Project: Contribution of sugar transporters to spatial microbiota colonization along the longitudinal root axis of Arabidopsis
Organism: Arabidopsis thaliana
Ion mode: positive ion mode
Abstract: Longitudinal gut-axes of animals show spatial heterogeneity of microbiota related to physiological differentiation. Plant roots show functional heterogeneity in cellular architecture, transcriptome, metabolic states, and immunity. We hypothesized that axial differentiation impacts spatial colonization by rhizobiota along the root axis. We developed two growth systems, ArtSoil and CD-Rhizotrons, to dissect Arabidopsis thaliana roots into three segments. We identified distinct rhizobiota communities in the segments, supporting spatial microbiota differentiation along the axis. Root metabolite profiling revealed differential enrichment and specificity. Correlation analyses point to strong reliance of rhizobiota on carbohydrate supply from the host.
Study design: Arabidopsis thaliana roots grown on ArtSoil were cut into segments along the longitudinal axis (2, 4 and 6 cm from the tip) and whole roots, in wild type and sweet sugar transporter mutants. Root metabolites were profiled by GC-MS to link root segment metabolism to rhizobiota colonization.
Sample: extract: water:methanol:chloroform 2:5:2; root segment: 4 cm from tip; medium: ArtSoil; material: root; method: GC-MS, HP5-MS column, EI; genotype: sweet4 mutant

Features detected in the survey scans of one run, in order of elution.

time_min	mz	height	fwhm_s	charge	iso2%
11.80	145.0	1.4e3	4	-	-
11.80	250.1	8.6e3	2	1	9
11.80	84.0	8.2e3	2	-	-
11.80	103.0	6.5e3	3	-	-
11.80	116.0	2.7e3	3	-	-
11.80	299.0	2.0e3	2	1	-
11.80	65.0	1.8e3	3	-	-
11.80	91.0	9.0e3	2	-	-
11.80	132.0	7.9e3	2	-	-
11.80	105.0	7.7e3	2	-	-
11.80	104.0	4.1e3	2	-	-
11.80	118.0	3.0e3	3	-	-
11.80	144.0	2.3e3	2	-	-
11.80	159.0	2.3e3	2	-	-
11.81	146.1	7.1e3	2	-	-
11.81	102.0	4.6e3	2	-	-
11.81	114.0	2.2e3	2	-	-
11.81	243.0	1.7e3	2	-	-
11.81	92.0	1.4e3	3	-	-
11.81	187.0	1.4e3	2	-	-
11.82	153.0	3.2e3	2	-	-
11.82	83.0	2.1e3	3	-	-
11.82	173.1	1.7e3	2	-	-
11.82	245.0	1.4e3	2	1	-
11.82	66.9	2.4e3	6	-	-
11.86	160.0	1.5e3	2	-	-
11.88	85.0	2.6e3	2	-	-
11.89	66.9	1.8e3	1	-	-
11.92	159.1	1.1e4	2	1	10
11.93	116.0	7.1e3	2	-	-
11.93	143.0	2.1e3	3	-	-
11.93	157.0	2.2e3	3	-	-
11.93	141.0	1.8e3	2	-	-
11.93	234.1	8.7e3	2	1	11
11.93	231.1	3.4e3	2	1	-
11.93	66.9	2.3e3	4	-	-
11.93	233.0	1.6e3	2	-	-
11.93	393.1	1.5e3	2	-	-
11.94	307.1	5.3e3	2	-	-
11.94	71.0	3.8e3	3	-	-
